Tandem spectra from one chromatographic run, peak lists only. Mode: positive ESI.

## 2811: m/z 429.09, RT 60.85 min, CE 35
- 318.94 (4);
- 341.04 (100);
- 357.50 (2);
- 358.62 (10);
- 410.42 (7);
- 411.27 (4)

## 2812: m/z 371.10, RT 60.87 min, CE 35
- 282.17 (3);
- 329.91 (2);
- 352.56 (5);
- 355.18 (100)

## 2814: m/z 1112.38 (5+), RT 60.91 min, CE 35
- 932.56 (32);
- 951.47 (31);
- 952.65 (26);
- 959.05 (50);
- 1045.75 (26);
- 1049.53 (20);
- 1052.95 (26);
- 1053.63 (24);
- 1171.11 (24);
- 1171.93 (29);
- 1192.14 (22);
- 1196.11 (30);
- 1196.87 (27);
- 1201.49 (75);
- 1202.73 (27);
- 1220.42 (28);
- 1221.08 (24);
- 1224.52 (31);
- 1225.32 (100);
- 1248.97 (21);
- 1251.35 (25);
- 1253.13 (42);
- 1258.71 (29);
- 1282.06 (57);
- 1334.93 (27);
- 1343.59 (36);
- 1437.67 (50);
- 1438.45 (32)

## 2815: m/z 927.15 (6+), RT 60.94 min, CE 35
- 379.80 (30);
- 758.49 (61);
- 761.90 (33);
- 780.24 (75);
- 836.73 (36);
- 845.46 (36);
- 853.79 (32);
- 881.95 (41);
- 900.26 (64);
- 904.02 (88);
- 957.32 (57);
- 968.40 (38);
- 972.60 (35);
- 996.70 (46);
- 1054.46 (30);
- 1110.61 (40);
- 1129.36 (42);
- 1130.08 (45);
- 1138.61 (94);
- 1144.55 (53);
- 1157.96 (58);
- 1179.38 (100);
- 1182.44 (42);
- 1196.93 (85);
- 1201.31 (92);
- 1220.87 (43);
- 1296.56 (52);
- 1297.23 (41)

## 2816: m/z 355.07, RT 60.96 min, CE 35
- 267.00 (100);
- 284.98 (14);
- 339.00 (4)

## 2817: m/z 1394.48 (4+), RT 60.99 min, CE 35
- 1184.09 (28);
- 1192.85 (31);
- 1201.84 (25);
- 1225.80 (36);
- 1256.47 (24);
- 1315.81 (32);
- 1343.54 (35);
- 1365.09 (28);
- 1368.21 (25);
- 1370.56 (24);
- 1371.88 (26);
- 1374.34 (51);
- 1378.67 (85);
- 1379.33 (61);
- 1445.53 (70);
- 1465.02 (100);
- 1479.68 (28);
- 1504.79 (21);
- 1533.95 (21);
- 1546.07 (29);
- 1560.10 (32);
- 1572.94 (33);
- 1599.90 (49);
- 1611.34 (65);
- 1617.19 (28);
- 1707.78 (23);
- 1713.55 (31);
- 1725.94 (30)

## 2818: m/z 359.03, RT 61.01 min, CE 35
- 221.14 (4);
- 268.01 (2);
- 269.03 (17);
- 270.12 (22);
- 271.09 (8);
- 287.13 (4);
- 288.20 (3);
- 289.01 (2);
- 299.81 (3);
- 313.18 (4);
- 317.71 (4);
- 327.05 (9);
- 328.51 (4);
- 339.11 (2);
- 341.04 (100);
- 342.05 (4);
- 342.94 (4);
- 358.87 (3)

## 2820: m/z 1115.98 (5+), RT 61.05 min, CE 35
- 942.85 (14);
- 964.66 (12);
- 1007.44 (11);
- 1040.37 (14);
- 1044.05 (15);
- 1052.98 (10);
- 1053.95 (11);
- 1056.49 (33);
- 1096.57 (13);
- 1099.93 (63);
- 1102.80 (15);
- 1103.68 (100);
- 1159.68 (16);
- 1171.25 (10);
- 1175.63 (15);
- 1184.64 (15);
- 1200.21 (11);
- 1201.26 (20);
- 1213.36 (17);
- 1229.02 (31);
- 1256.89 (24);
- 1266.78 (13);
- 1285.94 (31);
- 1316.44 (10);
- 1335.42 (11);
- 1343.55 (15);
- 1414.06 (11);
- 1445.70 (10)

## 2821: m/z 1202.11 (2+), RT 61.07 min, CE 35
- 481.39 (8);
- 580.36 (13);
- 710.51 (28);
- 711.47 (6);
- 939.55 (6);
- 1023.39 (7);
- 1052.68 (16);
- 1065.55 (11);
- 1094.44 (7);
- 1101.82 (7);
- 1116.66 (17);
- 1140.94 (9);
- 1144.80 (8);
- 1179.97 (15);
- 1184.61 (12);
- 1309.64 (11);
- 1381.15 (17);
- 1465.68 (8);
- 1508.88 (9);
- 1656.98 (9);
- 1693.41 (9);
- 1823.94 (100);
- 1824.95 (59);
- 1825.77 (7);
- 1923.10 (11);
- 1924.15 (18);
- 1935.38 (12);
- 1936.20 (8)

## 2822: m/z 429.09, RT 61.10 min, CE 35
- 318.97 (5);
- 341.04 (100);
- 358.55 (8);
- 410.32 (2);
- 411.09 (5)

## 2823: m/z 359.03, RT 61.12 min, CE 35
- 261.35 (2);
- 267.98 (5);
- 268.97 (11);
- 270.13 (18);
- 271.15 (5);
- 286.86 (3);
- 291.16 (3);
- 299.58 (3);
- 313.18 (2);
- 315.24 (2);
- 318.02 (2);
- 327.08 (6);
- 331.31 (3);
- 339.31 (3);
- 341.02 (100);
- 342.05 (3);
- 342.94 (3);
- 344.17 (3);
- 358.63 (7)

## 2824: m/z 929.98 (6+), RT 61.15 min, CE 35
- 758.69 (80);
- 759.60 (25);
- 770.66 (24);
- 842.84 (26);
- 854.23 (25);
- 878.85 (21);
- 883.44 (24);
- 884.81 (20);
- 896.51 (22);
- 898.01 (25);
- 907.02 (64);
- 907.74 (40);
- 911.68 (50);
- 912.37 (21);
- 916.66 (38);
- 943.16 (20);
- 969.15 (24);
- 976.62 (37);
- 1033.80 (30);
- 1094.42 (46);
- 1133.86 (39);
- 1144.47 (100);
- 1155.68 (26);
- 1174.95 (29);
- 1179.51 (39);
- 1181.92 (43);
- 1205.29 (21);
- 1220.39 (26)

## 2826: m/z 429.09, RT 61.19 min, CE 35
- 318.98 (6);
- 341.00 (100);
- 358.54 (14);
- 410.57 (3);
- 411.24 (5)

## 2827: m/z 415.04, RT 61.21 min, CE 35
- 326.98 (100);
- 344.66 (14);
- 386.39 (3);
- 396.29 (7);
- 397.14 (9);
- 399.05 (5)

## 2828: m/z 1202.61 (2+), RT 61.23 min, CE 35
- 552.26 (11);
- 580.40 (22);
- 710.61 (23);
- 711.54 (9);
- 935.28 (9);
- 939.59 (8);
- 1024.05 (13);
- 1029.53 (8);
- 1052.54 (9);
- 1104.70 (11);
- 1124.92 (14);
- 1139.51 (13);
- 1146.27 (14);
- 1177.93 (13);
- 1179.84 (14);
- 1182.16 (8);
- 1184.12 (10);
- 1184.86 (10);
- 1379.45 (11);
- 1381.72 (12);
- 1464.88 (12);
- 1491.70 (7);
- 1493.12 (10);
- 1656.10 (15);
- 1824.07 (100);
- 1825.04 (71);
- 1923.15 (19);
- 1923.93 (20)

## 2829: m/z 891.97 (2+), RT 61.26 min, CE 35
- 454.10 (4);
- 544.50 (4);
- 551.23 (5);
- 579.17 (9);
- 580.34 (5);
- 583.34 (6);
- 597.41 (4);
- 678.23 (8);
- 696.27 (37);
- 697.25 (10);
- 728.35 (10);
- 770.94 (50);
- 771.58 (44);
- 820.37 (4);
- 846.53 (5);
- 848.87 (4);
- 873.88 (19);
- 874.85 (5);
- 880.00 (4);
- 992.06 (4);
- 1016.71 (7);
- 1038.55 (5);
- 1087.60 (100);
- 1088.75 (32);
- 1186.61 (27);
- 1187.65 (5);
- 1372.97 (4);
- 1422.94 (6)

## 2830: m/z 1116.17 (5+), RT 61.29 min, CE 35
- 844.94 (21);
- 896.66 (22);
- 943.36 (24);
- 964.29 (57);
- 965.36 (49);
- 1044.10 (35);
- 1048.03 (21);
- 1056.04 (21);
- 1093.26 (20);
- 1100.48 (62);
- 1102.62 (38);
- 1103.62 (100);
- 1172.93 (33);
- 1175.68 (31);
- 1178.05 (21);
- 1179.89 (24);
- 1184.66 (24);
- 1197.33 (23);
- 1224.97 (34);
- 1229.19 (46);
- 1229.86 (31);
- 1257.24 (35);
- 1269.04 (23);
- 1309.42 (27);
- 1343.23 (28);
- 1343.87 (27);
- 1420.61 (19);
- 1482.06 (21)

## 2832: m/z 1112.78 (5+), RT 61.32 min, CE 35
- 837.52 (46);
- 953.04 (35);
- 953.94 (58);
- 958.72 (52);
- 959.61 (49);
- 1009.09 (36);
- 1036.12 (43);
- 1045.68 (36);
- 1053.00 (51);
- 1053.91 (42);
- 1094.75 (40);
- 1096.01 (42);
- 1142.94 (35);
- 1170.97 (37);
- 1171.79 (45);
- 1196.37 (40);
- 1197.37 (36);
- 1201.58 (100);
- 1224.37 (67);
- 1225.12 (95);
- 1249.51 (58);
- 1253.67 (91);
- 1257.84 (35);
- 1281.83 (46);
- 1332.35 (47);
- 1343.60 (59);
- 1437.59 (67);
- 1438.32 (36)

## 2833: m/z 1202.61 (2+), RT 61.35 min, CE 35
- 481.38 (15);
- 535.21 (20);
- 580.40 (41);
- 710.62 (46);
- 1054.05 (33);
- 1139.66 (25);
- 1179.28 (19);
- 1182.54 (16);
- 1184.41 (24);
- 1185.39 (38);
- 1264.70 (17);
- 1267.90 (19);
- 1326.13 (15);
- 1334.16 (14);
- 1351.96 (16);
- 1354.67 (18);
- 1380.96 (35);
- 1395.94 (16);
- 1403.30 (21);
- 1470.62 (18);
- 1486.35 (23);
- 1508.95 (19);
- 1513.87 (18);
- 1693.96 (16);
- 1823.99 (89);
- 1825.00 (100);
- 1886.95 (13);
- 1922.94 (18)

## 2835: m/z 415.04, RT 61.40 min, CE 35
- 326.99 (100);
- 344.77 (8);
- 396.09 (3);
- 397.02 (12);
- 399.01 (4)

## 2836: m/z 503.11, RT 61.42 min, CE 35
- 221.01 (5);
- 265.12 (6);
- 280.97 (100);
- 298.33 (4);
- 298.93 (4);
- 340.98 (11);
- 415.03 (24);
- 443.61 (2);
- 444.24 (3);
- 456.89 (4);
- 458.06 (2);
- 474.49 (2);
- 475.10 (2);
- 484.21 (7);
- 485.04 (12);
- 494.20 (3);
- 494.81 (2)

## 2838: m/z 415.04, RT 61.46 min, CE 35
- 326.97 (100);
- 344.17 (3);
- 344.85 (7);
- 386.22 (2);
- 396.09 (3);
- 396.99 (10);
- 399.11 (3)

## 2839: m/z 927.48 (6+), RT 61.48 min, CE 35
- 758.48 (16);
- 780.37 (25);
- 858.64 (31);
- 882.07 (21);
- 904.10 (37);
- 904.82 (19);
- 909.46 (20);
- 913.98 (13);
- 915.81 (17);
- 961.27 (15);
- 972.99 (32);
- 1001.34 (15);
- 1008.26 (19);
- 1018.05 (15);
- 1025.04 (19);
- 1032.87 (18);
- 1034.12 (20);
- 1057.60 (16);
- 1129.42 (16);
- 1130.21 (12);
- 1144.26 (20);
- 1157.72 (12);
- 1196.91 (23);
- 1201.38 (51);
- 1258.73 (16);
- 1291.31 (15);
- 1453.26 (12);
- 1953.28 (100)

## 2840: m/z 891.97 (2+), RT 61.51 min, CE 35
- 454.50 (5);
- 544.27 (4);
- 579.28 (7);
- 583.41 (5);
- 678.20 (10);
- 689.64 (7);
- 696.44 (27);
- 728.50 (6);
- 771.04 (44);
- 790.74 (8);
- 799.74 (6);
- 813.37 (6);
- 850.42 (7);
- 865.39 (10);
- 873.15 (15);
- 874.57 (7);
- 876.10 (6);
- 937.38 (9);
- 963.37 (8);
- 971.61 (7);
- 990.72 (7);
- 996.28 (5);
- 1007.36 (5);
- 1010.09 (5);
- 1087.60 (100);
- 1111.55 (8);
- 1186.78 (19);
- 1393.91 (5)

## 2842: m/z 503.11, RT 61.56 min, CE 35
- 221.05 (6);
- 265.03 (3);
- 281.01 (100);
- 298.60 (7);
- 341.05 (12);
- 415.03 (32);
- 431.07 (3);
- 443.60 (3);
- 456.86 (3);
- 466.90 (4);
- 480.33 (3);
- 483.09 (3);
- 484.42 (10);
- 485.13 (16);
- 486.24 (6);
- 493.60 (3);
- 503.02 (2)

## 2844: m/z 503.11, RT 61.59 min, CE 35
- 220.91 (6);
- 264.93 (3);
- 281.12 (100);
- 298.47 (8);
- 327.09 (3);
- 340.99 (13);
- 415.13 (24);
- 443.65 (5);
- 456.85 (3);
- 466.83 (4);
- 484.35 (6);
- 484.96 (16);
- 485.90 (4);
- 491.48 (2)

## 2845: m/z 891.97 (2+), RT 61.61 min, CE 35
- 355.33 (5);
- 454.30 (6);
- 579.20 (6);
- 583.38 (4);
- 597.50 (6);
- 658.94 (5);
- 678.44 (11);
- 679.38 (5);
- 696.51 (32);
- 697.32 (10);
- 746.93 (5);
- 771.35 (77);
- 832.91 (5);
- 837.26 (7);
- 845.89 (7);
- 873.52 (22);
- 874.47 (7);
- 880.04 (5);
- 924.10 (8);
- 930.41 (5);
- 934.40 (6);
- 957.88 (5);
- 1007.10 (13);
- 1087.66 (100);
- 1088.64 (38);
- 1186.79 (15);
- 1187.57 (10);
- 1254.27 (4)

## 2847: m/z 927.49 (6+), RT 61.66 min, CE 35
- 699.44 (30);
- 715.73 (25);
- 756.15 (33);
- 762.52 (32);
- 775.74 (53);
- 813.01 (47);
- 817.12 (39);
- 845.67 (48);
- 854.39 (30);
- 858.40 (40);
- 868.30 (26);
- 881.91 (26);
- 902.35 (48);
- 905.41 (26);
- 907.47 (45);
- 908.25 (65);
- 909.19 (33);
- 910.50 (43);
- 913.95 (64);
- 940.88 (29);
- 968.68 (73);
- 973.71 (100);
- 995.21 (65);
- 1001.23 (27);
- 1004.95 (58);
- 1023.64 (54);
- 1045.20 (29);
- 1145.16 (28)

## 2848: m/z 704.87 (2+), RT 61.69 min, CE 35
- 571.13 (21);
- 572.12 (19);
- 581.50 (23);
- 592.39 (20);
- 642.40 (48);
- 643.05 (46);
- 644.99 (35);
- 646.00 (27);
- 656.76 (28);
- 658.33 (19);
- 668.14 (44);
- 669.05 (29);
- 684.43 (22);
- 685.90 (54);
- 686.89 (100);
- 687.88 (54);
- 695.85 (41);
- 722.31 (39);
- 723.36 (18);
- 766.34 (30);
- 771.09 (17);
- 780.48 (31);
- 791.09 (19);
- 891.08 (42);
- 905.08 (40);
- 919.47 (21);
- 944.64 (29);
- 1045.53 (23)

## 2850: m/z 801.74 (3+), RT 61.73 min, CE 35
- 469.38 (20);
- 548.07 (15);
- 604.49 (17);
- 616.40 (11);
- 632.49 (64);
- 720.69 (10);
- 723.88 (23);
- 732.94 (14);
- 749.54 (7);
- 751.68 (10);
- 765.79 (7);
- 783.61 (17);
- 784.52 (11);
- 847.72 (14);
- 895.75 (8);
- 904.04 (12);
- 904.87 (7);
- 939.62 (22);
- 968.00 (30);
- 968.68 (10);
- 969.77 (10);
- 1032.91 (10);
- 1041.78 (21);
- 1106.80 (16);
- 1115.00 (100);
- 1115.67 (49);
- 1197.01 (8);
- 1207.72 (10)

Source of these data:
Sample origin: Homo sapiens
Mass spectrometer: Thermo LTQ XL
Preparation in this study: Sweat pooled, frozen, lyophilized; SDS-PAGE in 2 gels (175 ug peptides or 2 ug protein), slices excised, in-gel digested, reversed-phase nanoLC-MS/MS (Easy-Spray PepMap) on LTQ XL.
Fraction: gel slice E
Method: gel loaded with 2ug_Protein
Material: sweat
Treatment: exercise on treadmill
Study: The in-gel proteomic characterization of exercise-induced sweat - (part III)
Repository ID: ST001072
